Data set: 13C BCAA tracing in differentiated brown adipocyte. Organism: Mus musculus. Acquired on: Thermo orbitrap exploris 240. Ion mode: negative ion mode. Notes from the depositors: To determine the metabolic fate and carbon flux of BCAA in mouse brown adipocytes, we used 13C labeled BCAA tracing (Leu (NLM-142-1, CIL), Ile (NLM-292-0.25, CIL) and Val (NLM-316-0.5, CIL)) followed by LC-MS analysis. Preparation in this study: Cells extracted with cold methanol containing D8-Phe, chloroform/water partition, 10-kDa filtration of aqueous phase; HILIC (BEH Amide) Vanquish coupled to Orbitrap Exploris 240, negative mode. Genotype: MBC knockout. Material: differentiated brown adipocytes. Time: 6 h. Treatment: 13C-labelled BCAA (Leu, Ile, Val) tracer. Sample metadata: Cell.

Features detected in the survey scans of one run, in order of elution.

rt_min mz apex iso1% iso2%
6.33 88.040 5.3e5 - -
6.33 518.102 3.6e5 26 17
6.33 281.978 3.3e5 - -
6.33 420.118 3.1e5 - -
6.33 272.019 2.8e5 - -
6.33 361.104 2.7e5 - -
6.33 286.060 2.2e5 - -
6.33 354.021 1.5e5 - -
6.33 230.008 1.5e5 - -
6.33 312.011 1.3e5 - -
6.33 295.980 1.2e5 - -
6.33 119.976 1.2e5 - -
6.33 288.076 1.2e5 - -
6.33 148.005 1.1e5 - -
6.33 110.008 1.1e5 - -
6.33 403.020 9.8e4 - -
6.33 377.982 9.5e4 - -
6.33 394.014 9.5e4 - -
6.33 295.024 9.1e4 - -
6.33 436.025 8.7e4 - -
6.33 188.002 7.5e4 - -
6.33 124.007 7.4e4 - -
6.33 459.986 6.6e4 - -
6.34 374.094 4.1e5 11 -
6.34 165.019 1.0e5 - -
6.34 311.099 6.6e4 - -
6.36 315.081 2.5e5 11 -
6.36 123.902 1.1e5 - -
6.36 126.905 1.0e5 - -
6.36 197.043 8.4e4 - -
6.36 288.062 6.7e4 - -
6.36 236.953 6.5e4 - -
6.37 185.020 6.5e5 - -
6.37 194.906 4.2e5 - -
6.37 327.046 2.6e5 - -
6.37 235.954 2.6e5 - -
6.37 409.049 2.0e5 - -
6.37 116.929 1.9e5 - -
6.37 203.029 1.9e5 - -
6.37 115.004 1.4e5 - -
6.37 213.017 1.3e5 - -
6.37 240.036 1.1e5 - -
6.37 114.020 1.0e5 - -
6.37 246.059 9.8e4 - -
6.37 133.014 9.1e4 - -
6.37 491.052 7.0e4 - -
6.37 195.906 6.7e4 - -
6.37 128.035 6.4e4 - -
6.38 305.044 4.5e5 11 7
6.38 114.936 6.7e4 - -
6.40 112.986 1.0e6 - -
6.40 204.971 2.2e5 - -
6.40 352.945 1.6e5 - -
6.40 101.981 1.1e5 - -
6.40 100.986 8.2e4 - -
6.41 134.047 7.6e5 - -
6.41 94.981 4.6e5 - -
6.41 598.955 3.6e5 - -
6.41 524.968 2.6e5 - -
6.43 143.991 8.1e5 - -
6.43 141.024 7.6e5 - -
6.43 416.052 7.3e5 - -
6.43 334.050 6.6e5 - -
6.43 141.009 6.4e5 - -
6.43 119.017 5.9e5 - -
6.43 252.047 5.2e5 - -
6.43 171.027 5.0e5 - -
6.43 606.971 4.2e5 - -
6.43 504.971 3.5e5 - -
6.43 142.996 3.1e5 - -
6.43 329.988 1.7e5 - -
6.43 413.003 1.6e5 - -
6.43 546.474 1.4e5 - -
6.43 218.111 1.0e5 - -
6.44 553.988 7.9e5 - -
6.44 832.984 7.0e5 51 -
6.44 762.961 6.3e5 - -
6.44 203.086 5.2e5 - -
6.44 778.992 5.1e5 - -
6.44 721.960 4.9e5 - -
6.44 669.479 4.6e5 - -
6.44 534.494 4.5e5 - -
6.44 498.056 4.5e5 - -
6.44 76.256 3.8e5 - -
6.44 647.972 3.1e5 - -
6.44 155.033 2.5e5 - -
6.44 658.976 2.5e5 - -
6.44 860.996 2.2e5 - -
6.44 73.000 2.2e5 - -
6.44 390.000 2.0e5 - -
6.44 470.023 1.9e5 - -
6.44 403.000 1.9e5 - -
6.44 513.489 1.6e5 - -
6.44 740.980 1.5e5 - -
6.44 225.994 1.2e5 - -
6.45 698.500 9.4e5 - -
6.45 791.982 9.3e5 63 -
6.45 594.990 8.5e5 - -
6.45 203.074 8.3e5 - -
6.45 619.020 8.2e5 - -
6.45 616.497 8.2e5 43 -
6.45 553.012 8.0e5 - -
6.45 873.986 7.5e5 - -
6.45 696.989 6.7e5 - -
6.45 512.987 6.4e5 - -
6.45 838.545 6.1e5 - -
6.45 803.963 5.8e5 - -
6.45 780.503 5.8e5 - -
6.45 575.496 5.7e5 - -
6.45 686.519 5.7e5 - -
6.45 821.505 4.9e5 134 -
6.45 635.992 4.5e5 - -
6.45 676.993 3.8e5 - -
6.45 645.518 3.6e5 - -
6.45 331.000 3.2e5 - -
6.45 845.467 2.6e5 151 -
6.45 822.983 2.5e5 - -
6.45 478.975 2.4e5 - -
6.45 82.003 2.3e5 - -
6.45 763.461 2.2e5 - -
6.45 182.013 2.1e5 - -
6.45 116.973 2.1e5 - -
6.45 802.954 1.8e5 - -
6.45 248.997 1.8e5 - -
6.45 194.989 1.7e5 - -
6.45 659.953 1.4e5 - -
6.45 127.997 1.4e5 - -
6.45 381.009 1.3e5 - -
6.45 774.942 1.3e5 - -
6.45 201.071 1.2e5 - -
6.47 586.975 8.1e5 36 -
6.47 614.986 7.4e5 - -
6.47 680.958 7.0e5 20 -
6.47 545.973 5.8e5 - -
6.47 885.965 5.5e5 - -
6.47 635.015 3.4e5 - -
6.47 639.956 3.3e5 - -
6.47 565.969 2.9e5 - -
6.47 856.946 1.9e5 - -
6.47 595.492 1.7e5 - -
6.47 722.460 1.2e5 - -
6.48 122.022 6.7e5 - -
6.48 532.983 6.7e5 - -
6.48 450.980 6.5e5 - -
6.48 304.039 4.9e5 - -
6.48 386.042 4.0e5 - -
6.48 463.969 1.1e5 - -
6.50 134.047 6.7e5 - -
6.50 222.036 3.7e5 - -
6.50 72.009 3.2e5 - -
6.50 158.043 2.7e5 - -
6.50 610.935 1.3e5 - -
6.50 638.947 1.3e5 - -
6.50 111.020 1.3e5 - -
6.50 786.922 9.0e4 - -
6.51 112.986 8.8e5 - -
6.51 368.976 4.4e5 - -
6.51 516.952 2.9e5 - -
6.51 434.948 2.7e5 - -
6.51 528.932 1.2e5 - -
6.51 704.919 1.1e5 - -
6.51 556.944 1.0e5 - -
6.51 100.986 1.0e5 - -
6.51 475.950 9.2e4 - -
6.51 634.030 8.9e4 - -
6.51 114.936 8.1e4 - -
6.53 281.108 5.2e5 - -
6.53 204.971 3.1e5 - -
6.53 202.033 1.6e5 - -
6.53 270.943 8.2e4 - -
6.53 548.929 7.9e4 - -
6.53 507.927 7.6e4 - -
6.53 487.931 7.0e4 - -
6.53 220.119 6.9e4 - -
6.54 101.981 1.3e5 - -
6.54 521.102 1.1e5 - -
6.54 474.941 6.4e4 - -
6.56 165.019 5.8e5 8 -
6.56 286.974 3.4e5 - -
6.56 286.060 1.8e5 - -
6.56 352.945 1.7e5 - -
6.57 112.986 8.0e5 - -
6.57 155.002 6.1e5 - -
6.58 265.083 2.3e5 - -
6.61 193.035 1.1e5 - -
6.61 105.010 7.1e4 - -
6.62 172.958 9.6e5 - -
6.62 155.002 6.7e5 - -
6.62 156.028 3.4e5 - -
6.62 292.016 2.3e5 - -
6.62 309.040 2.0e5 - -
6.62 154.947 1.3e5 - -
6.62 521.102 1.0e5 - -
6.62 173.957 9.0e4 - -
6.62 247.990 8.6e4 - -
6.62 232.925 7.2e4 - -
6.62 159.002 6.7e4 - -
6.62 114.936 6.6e4 - -
6.64 194.906 5.4e5 - -
6.64 398.178 6.7e4 - -
6.65 236.953 8.2e4 - -
6.65 313.931 7.7e4 - -
6.65 246.059 7.5e4 - -
6.65 395.178 6.3e4 - -
6.67 101.024 9.6e5 - -
6.67 302.073 2.3e5 11 -
6.67 195.906 8.7e4 - -
6.67 131.046 7.3e4 - -
6.68 272.883 8.2e4 - -
6.69 73.057 6.8e5 6 -
6.69 102.028 3.6e5 - -
6.69 115.040 3.5e5 13 -
6.69 248.999 2.3e5 18 17
6.69 166.996 2.1e5 13 19
6.69 71.050 9.9e4 - -
6.69 103.031 9.1e4 - -
6.69 288.992 8.5e4 - -
6.69 331.003 8.3e4 - -
6.71 335.067 8.2e4 - -
6.72 228.064 1.1e5 - -
6.72 143.035 8.0e4 - -
6.73 166.062 1.8e5 - -
6.73 262.955 7.0e4 - -
6.75 164.039 2.8e5 - -
6.75 246.042 6.6e4 - -
6.76 147.068 1.5e5 - -
6.76 169.073 7.9e4 - -
6.78 155.002 6.8e5 - -
6.78 115.003 4.6e5 - -
6.78 286.102 1.7e5 17 17
6.78 241.093 8.7e4 - -
6.78 308.099 7.9e4 - -
6.78 371.042 6.5e4 - -
6.79 188.056 7.9e5 11 -
6.79 167.044 3.8e5 13 22
6.79 309.068 3.2e5 17 20
6.79 161.009 1.9e5 - -
6.79 417.098 1.4e5 - -
6.79 146.059 9.5e4 - -
6.79 302.045 8.4e4 - -
6.79 189.088 7.5e4 - -
6.79 357.076 7.0e4 - -
6.80 315.120 9.9e5 22 11
6.80 127.051 4.4e5 15 23
6.80 215.140 4.2e5 - -
6.80 249.047 4.1e5 12 18
6.80 319.027 4.0e5 11 20
6.80 481.164 3.6e5 34 -
6.80 291.131 3.1e5 - -
6.80 395.116 3.0e5 28 -
6.80 148.072 2.9e5 - -
6.80 483.171 2.0e5 - -
6.80 335.095 2.0e5 32 -
6.80 128.035 1.9e5 - -
6.80 218.150 1.5e5 - -
6.80 293.138 1.3e5 - -
6.80 477.119 1.2e5 33 -
6.80 397.122 1.2e5 34 -
6.80 563.167 1.1e5 39 -
6.80 649.216 9.8e4 - -
6.80 202.073 9.2e4 - -
6.80 565.174 8.4e4 - -
6.80 125.036 8.1e4 - -
6.80 337.102 7.3e4 - -
6.80 503.146 7.2e4 - -
6.80 361.074 6.3e4 - -
6.82 331.050 1.7e5 18 19
6.82 391.071 1.3e5 16 23
6.82 289.040 1.2e5 - -
6.83 413.053 9.1e4 20 -
6.84 272.086 4.2e5 16 18
6.84 278.001 3.6e5 - -
6.84 231.060 2.4e5 - -
6.86 189.013 6.0e5 - -
6.86 186.038 2.8e5 5 -
6.86 203.029 1.3e5 - -
6.86 280.104 9.6e4 - -
6.86 245.075 9.0e4 - -
6.87 195.051 9.3e5 7 -
6.87 131.046 1.5e5 - -
6.87 197.033 1.3e5 - -
6.89 182.997 2.8e5 - -
6.90 102.028 8.8e5 12 -
6.90 103.031 5.0e5 - -
6.90 145.051 2.6e5 - -
6.90 205.009 9.5e4 - -
6.90 139.038 9.0e4 - -
6.90 142.012 6.3e4 - -
6.91 295.043 2.3e5 10 10
6.91 146.994 9.5e4 - -
6.91 214.049 8.8e4 - -
6.91 317.025 6.6e4 - -
6.91 443.141 6.4e4 - -
6.93 243.062 7.5e4 - -
6.96 143.991 1.3e5 - -
6.96 120.029 1.2e5 13 -
6.96 99.009 6.7e4 - -
6.97 131.035 2.1e5 - -
6.97 200.054 8.9e4 - -
6.98 324.051 1.3e5 - -
7.00 155.002 7.7e5 - -
7.00 154.062 5.9e5 - -
7.00 242.080 4.9e5 - -
7.00 404.104 4.5e5 - -
7.00 253.010 3.2e5 - -
7.00 398.119 2.5e5 - -
7.00 188.056 2.2e5 - -
7.00 400.099 1.3e5 - -
7.00 480.123 1.2e5 - -
7.00 420.101 1.1e5 - -
7.00 171.006 9.9e4 - -
7.00 338.099 9.2e4 - -
7.00 317.002 7.8e4 - -
7.00 239.040 7.2e4 - -
7.00 487.178 7.0e4 - -
7.00 302.101 7.0e4 - -
7.00 504.084 6.9e4 - -
7.00 274.992 6.4e4 - -
7.01 193.035 7.1e5 6 -
7.01 330.077 3.2e5 - -
7.01 196.994 1.2e5 - -
7.01 336.051 8.2e4 - -
7.01 173.957 7.5e4 19 -
7.03 172.958 8.2e5 - -
7.03 235.954 3.5e5 - -
7.03 232.979 1.4e5 - -
7.03 154.947 1.2e5 - -
7.04 179.056 8.3e5 - -
7.04 313.931 1.2e5 22 -
7.04 208.935 7.5e4 - -
7.05 506.136 1.4e5 - -
7.07 318.077 7.5e5 - -
7.07 340.058 3.2e5 - -
7.07 381.009 1.6e5 - -
7.07 349.075 1.2e5 - -
7.07 258.982 1.2e5 - -
7.07 443.140 1.1e5 - -
7.07 99.009 1.0e5 - -
7.07 103.040 8.4e4 - -
7.08 325.125 9.6e5 - -
7.08 283.030 9.3e5 - -
7.08 223.020 8.7e5 9 -
7.08 104.035 7.6e5 - -
7.08 305.023 4.7e5 - -
7.08 246.981 3.8e5 - -
7.08 236.078 3.4e5 - -
7.08 200.033 3.3e5 - -
7.08 261.059 3.3e5 - -
7.08 334.126 2.9e5 - -
7.08 263.012 2.6e5 - -
7.08 321.080 2.6e5 - -
7.08 135.981 2.5e5 - -
7.08 173.093 2.5e5 - -
7.08 156.991 2.4e5 - -
7.08 365.089 2.1e5 - -
7.08 299.006 2.1e5 - -
7.08 282.034 1.8e5 - -
7.08 325.077 1.8e5 - -
7.08 345.015 1.7e5 - -
7.08 344.101 1.5e5 - -
7.08 286.974 1.4e5 - -
7.08 311.110 1.3e5 - -
7.08 85.029 1.3e5 - -
7.08 410.987 1.3e5 - -
7.08 165.040 1.3e5 - -
7.08 406.129 1.1e5 - -
7.08 362.085 1.0e5 - -
7.08 403.083 1.0e5 - -
7.08 447.035 1.0e5 - -
7.08 164.039 1.0e5 - -
7.08 379.082 1.0e5 - -
7.08 641.091 8.6e4 - -
7.08 221.012 8.3e4 - -
7.08 303.070 8.3e4 - -
7.08 491.014 7.2e4 - -
7.08 281.088 7.2e4 - -
7.08 143.021 7.1e4 - -
7.08 116.035 6.9e4 - -
7.08 331.045 6.7e4 - -
7.08 203.968 6.6e4 - -
7.10 222.062 9.4e5 - -
7.10 366.108 8.9e5 - -
7.10 547.169 8.7e5 - -
7.10 195.051 8.0e5 9 -
7.10 119.035 5.7e5 10 -
7.10 217.003 5.7e5 14 -
7.10 87.009 5.0e5 - -
7.10 401.130 4.2e5 - -
7.10 221.067 3.4e5 - -
7.10 377.085 3.2e5 - -
7.10 203.074 3.1e5 - -
7.10 191.020 2.7e5 - -
7.10 159.030 2.6e5 - -
7.10 328.984 2.6e5 - -
7.10 203.087 2.2e5 - -
7.10 177.040 2.2e5 - -
7.10 463.093 2.1e5 - -
7.10 204.971 2.1e5 - -
7.10 114.020 2.0e5 - -
7.10 365.032 1.9e5 - -
